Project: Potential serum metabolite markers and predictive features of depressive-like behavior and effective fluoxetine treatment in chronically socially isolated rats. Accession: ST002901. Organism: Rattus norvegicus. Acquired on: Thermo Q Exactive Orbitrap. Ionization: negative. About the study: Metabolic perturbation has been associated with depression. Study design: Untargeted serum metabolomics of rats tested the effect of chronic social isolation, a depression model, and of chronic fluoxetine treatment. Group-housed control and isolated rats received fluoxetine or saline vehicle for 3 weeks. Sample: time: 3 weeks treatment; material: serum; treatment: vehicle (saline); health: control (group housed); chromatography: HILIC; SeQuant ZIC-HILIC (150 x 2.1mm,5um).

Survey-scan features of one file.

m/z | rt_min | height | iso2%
126.937 | 24.73 | 4.5e5 | -
90.020 | 24.73 | 4.0e4 | -
129.057 | 24.78 | 3.7e5 | -
75.009 | 24.78 | 3.2e5 | -
89.047 | 24.78 | 6.3e4 | -
72.993 | 24.78 | 2.9e4 | -
61.988 | 24.84 | 4.7e5 | -
160.840 | 24.84 | 9.0e3 | -
100.955 | 24.84 | 8.7e3 | -
125.037 | 24.84 | 8.6e3 | -
86.000 | 24.89 | 1.4e5 | -
189.932 | 24.89 | 6.4e4 | -
89.035 | 24.89 | 4.3e4 | -
176.844 | 24.89 | 9.9e3 | -
129.057 | 24.95 | 3.8e5 | -
73.971 | 24.95 | 8.5e4 | -
120.903 | 24.95 | 8.4e4 | -
89.033 | 24.95 | 3.5e4 | -
89.003 | 25.00 | 6.6e4 | -
61.988 | 25.06 | 4.9e5 | -
89.016 | 25.06 | 4.7e4 | -
89.048 | 25.17 | 5.7e4 | -
221.013 | 25.17 | 1.3e4 | -
233.958 | 25.17 | 9.4e3 | -
103.041 | 25.22 | 3.8e5 | -
75.009 | 25.22 | 3.1e5 | -
128.934 | 25.22 | 2.5e5 | -
145.943 | 25.22 | 2.1e4 | -
158.980 | 25.22 | 1.9e4 | -
77.016 | 25.22 | 1.4e4 | -
112.991 | 25.22 | 1.1e4 | -
89.016 | 25.33 | 5.3e4 | -
89.034 | 25.33 | 5.0e4 | -
126.937 | 25.44 | 3.5e5 | -
75.009 | 25.44 | 3.1e5 | -
128.934 | 25.50 | 2.1e5 | -
91.029 | 25.50 | 2.1e5 | -
89.047 | 25.55 | 6.6e4 | -
137.026 | 25.61 | 5.3e4 | -
153.901 | 25.61 | 8.3e3 | -
132.869 | 25.66 | 4.1e5 | -
61.988 | 25.72 | 5.6e5 | -
86.000 | 25.72 | 2.0e5 | -
89.034 | 25.72 | 3.8e4 | -
187.843 | 25.72 | 1.2e4 | -
164.036 | 25.72 | 8.7e3 | -
66.010 | 25.83 | 5.7e4 | -
77.016 | 25.83 | 1.1e4 | -
132.869 | 25.88 | 3.3e5 | -
89.003 | 25.94 | 5.4e4 | -
130.876 | 25.94 | 8.6e3 | -
61.988 | 25.99 | 5.4e5 | -
183.849 | 25.99 | 6.9e4 | -
224.909 | 25.99 | 8.4e3 | -
123.903 | 25.99 | 8.2e3 | -
116.908 | 26.10 | 1.5e5 | -
89.047 | 26.10 | 5.3e4 | -
172.959 | 26.10 | 1.1e4 | -
118.905 | 26.16 | 1.2e5 | -
61.988 | 26.21 | 5.7e5 | -
103.041 | 26.21 | 3.1e5 | -
91.029 | 26.21 | 1.7e5 | -
77.016 | 26.21 | 1.0e4 | -
129.057 | 26.32 | 2.7e5 | -
128.934 | 26.32 | 1.8e5 | -
89.003 | 26.32 | 4.0e4 | -
145.052 | 26.38 | 3.2e4 | -
89.022 | 26.43 | 2.2e5 | -
210.868 | 26.43 | 2.4e4 | -
112.005 | 26.49 | 9.6e3 | -
132.869 | 26.65 | 2.8e5 | -
129.057 | 26.65 | 2.8e5 | -
101.025 | 26.65 | 1.3e5 | -
161.877 | 26.65 | 1.3e5 | -
165.907 | 26.65 | 1.3e4 | -
73.971 | 26.71 | 7.1e4 | -
141.869 | 26.76 | 2.4e5 | -
185.846 | 26.76 | 4.4e4 | -
337.013 | 26.76 | 1.0e4 | -
212.865 | 26.76 | 9.9e3 | -
208.935 | 26.76 | 8.1e3 | -
128.934 | 26.82 | 1.8e5 | -
91.029 | 26.82 | 1.8e5 | -
162.847 | 26.82 | 1.1e4 | -
61.988 | 26.87 | 5.5e5 | -
137.026 | 26.87 | 3.9e4 | -
124.892 | 26.87 | 2.4e4 | -
137.906 | 26.87 | 1.1e4 | -
172.099 | 26.87 | 8.2e3 | -
86.000 | 26.93 | 2.3e5 | -
89.048 | 26.93 | 4.9e4 | -
163.874 | 26.93 | 2.4e4 | -
126.937 | 26.98 | 2.9e5 | -
159.880 | 26.98 | 2.6e5 | 63
214.881 | 26.98 | 2.0e5 | -
143.866 | 26.98 | 2.0e5 | -
158.848 | 26.98 | 1.3e5 | -
191.856 | 26.98 | 1.1e5 | -
185.866 | 26.98 | 7.3e4 | -
216.877 | 26.98 | 6.2e4 | -
